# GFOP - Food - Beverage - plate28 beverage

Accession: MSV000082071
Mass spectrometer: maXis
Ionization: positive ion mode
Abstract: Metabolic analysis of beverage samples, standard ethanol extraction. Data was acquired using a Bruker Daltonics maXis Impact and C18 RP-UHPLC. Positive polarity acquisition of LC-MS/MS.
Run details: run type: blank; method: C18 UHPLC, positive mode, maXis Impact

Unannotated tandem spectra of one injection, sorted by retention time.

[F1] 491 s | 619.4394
540.005 100
477.989 36
558.016 36
455.987 19
475.993 19
393.970 18
619.437 17
413.977 15
415.971 13
331.954 10
541.007 8
351.962 7
457.984 6
353.956 4
269.938 4
478.985 4
395.968 3
559.019 3
289.937 3
291.937 3
411.980 3
309.951 3
391.976 3
414.964 3
311.948 3
287.948 3
371.971 3
416.957 2

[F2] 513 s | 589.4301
589.429 100
587.550 11
558.015 2

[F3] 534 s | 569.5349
569.533 100
317.250 11
311.308 11
310.310 8
283.284 8
131.089 6
551.533 6
313.292 6
331.217 5
282.278 5
331.297 5
299.304 4
552.522 4
117.072 3
147.087 3
295.280 3

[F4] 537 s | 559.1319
559.131 100
223.063 13
357.066 13
225.058 9
301.060 8
300.058 5
356.070 5
287.007 5
355.070 5
358.068 5
299.068 5
285.006 4
224.067 3
226.045 3
227.042 3
373.098 3
240.158 2
302.059 2
281.055 2
361.034 2
286.015 2
288.015 2
297.085 2
283.053 2
91.057 1
167.056 1
268.994 1

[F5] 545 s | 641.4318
641.438 100
391.304 14
171.016 13
638.421 7

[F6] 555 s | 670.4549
670.457 100
391.308 6

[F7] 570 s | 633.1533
633.151 100
357.069 18
223.063 9
355.071 9
299.062 8
356.072 8
301.060 6
225.058 6
373.100 6
358.069 6
285.011 6
300.064 5
361.026 5
287.009 4
224.063 3
286.009 3
359.028 3
73.048 3
360.028 3
227.041 3
431.086 2
302.057 2
372.101 2
281.049 2
359.067 2
226.047 2
371.100 2
149.046 2

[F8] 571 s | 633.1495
633.149 100
357.068 19
223.063 12
356.070 11
355.069 11
299.061 9
285.011 8
301.059 8
225.058 7
358.068 6
373.097 5
361.025 5
287.008 5
300.060 5
224.063 4
286.011 3
360.028 3
359.282 3
359.029 3
368.289 3
227.042 2
226.042 2
221.147 2
167.055 2
362.026 2
368.791 2
283.049 2
73.048 2

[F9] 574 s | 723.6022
723.601 100
723.461 1

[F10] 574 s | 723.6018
723.601 100
352.272 1
720.593 1
370.288 1

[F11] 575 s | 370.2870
352.276 100
352.778 50
361.282 13
368.425 12
353.280 11
359.249 5
331.254 5
338.234 5
221.151 4
353.783 4
361.785 4
341.240 3
324.742 3
324.237 3
310.224 3
324.325 3
185.127 3
191.149 3
173.139 2

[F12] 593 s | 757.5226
184.073 100
757.519 55
185.078 5
617.546 3
754.518 2
125.001 2

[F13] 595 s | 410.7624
337.205 100
319.197 31
338.210 28
355.217 17
163.015 12
125.001 10
184.073 7
359.250 7
181.027 6
320.197 5
335.191 4
190.962 4
396.424 4
341.197 4
198.969 4
216.980 3
339.200 3

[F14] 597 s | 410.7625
337.204 100
319.194 23
338.210 15
355.216 11
163.016 10
125.001 8
320.194 7
184.072 7
339.212 6
86.097 5
341.236 4
216.980 4
198.967 4
356.225 4
166.056 3

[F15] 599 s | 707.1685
707.169 100
357.072 10
355.074 8
223.066 7
356.075 7
361.025 6
301.063 4
285.011 4
359.030 4
300.065 4
358.070 4
360.030 4
184.075 3
431.088 3
372.103 3
225.044 2
224.063 2
287.009 2
299.065 2
371.101 2
373.099 2
432.084 2
429.090 2
362.022 2
447.123 2
281.050 2
286.008 2
363.024 1

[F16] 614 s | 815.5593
815.560 100
184.074 17
629.544 4
813.047 4
563.378 4
531.396 3
630.554 3
813.562 3
812.536 3

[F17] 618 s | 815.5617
815.562 100
184.074 17
629.560 6
679.467 4
531.412 4
532.411 4
631.565 3
630.575 3
812.602 3

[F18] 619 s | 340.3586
340.357 100
130.119 5

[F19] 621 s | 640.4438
640.444 100
311.295 10
637.441 7
312.294 6
638.598 5
283.264 5

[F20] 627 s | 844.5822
844.582 100
371.052 6
841.569 3
797.146 3
505.333 2
372.045 2

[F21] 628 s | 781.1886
781.188 100
184.073 62
355.071 17
357.070 16
299.063 13
356.072 13
301.060 7
223.064 7
285.009 7
300.065 6
361.027 6
359.029 6
360.029 5
373.097 5
372.102 5
286.011 5
371.102 4
225.061 4
431.086 4
224.064 3
167.055 3
430.089 3
287.008 3
185.075 3
358.072 3
429.088 2
359.065 2
374.096 2

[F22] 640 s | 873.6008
873.603 100
703.584 5
473.196 4
316.996 4
175.132 3

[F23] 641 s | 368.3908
368.395 100
310.846 20
130.158 18
256.817 18
136.933 16
202.897 15

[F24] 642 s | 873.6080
873.602 100
505.338 3
679.462 3
703.594 3

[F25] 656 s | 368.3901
368.394 100
339.222 6
220.909 5

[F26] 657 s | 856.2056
856.208 100
357.068 26
355.071 26
283.017 20
356.070 16
358.071 12
299.063 9
223.063 8
372.107 8
359.027 8
373.095 8
301.062 7
431.091 7
361.026 7
285.009 7
575.510 7
371.099 6
430.090 6
287.009 6
359.067 6
225.060 5
300.063 5
360.030 5
432.082 5
149.044 5
374.092 5
167.055 4
375.094 4

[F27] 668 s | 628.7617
628.757 100
626.754 19
627.090 11
389.247 6
311.106 6

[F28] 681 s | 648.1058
648.108 100
645.542 15
646.431 13
646.103 11
646.551 8

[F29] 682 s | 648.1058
648.108 100
645.539 17
646.541 12
646.109 10
646.435 7

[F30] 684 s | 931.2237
929.225 100
931.226 74
357.068 15
356.071 8
355.072 7
358.065 7
361.030 5
372.100 5
359.027 5
374.100 5
431.090 5
299.061 5
301.059 5
432.086 4
360.033 4
300.065 4
371.102 3
373.097 3
430.088 3
286.013 3
429.089 3
359.062 3
223.063 3
225.060 2
433.088 2
375.094 2
447.123 2
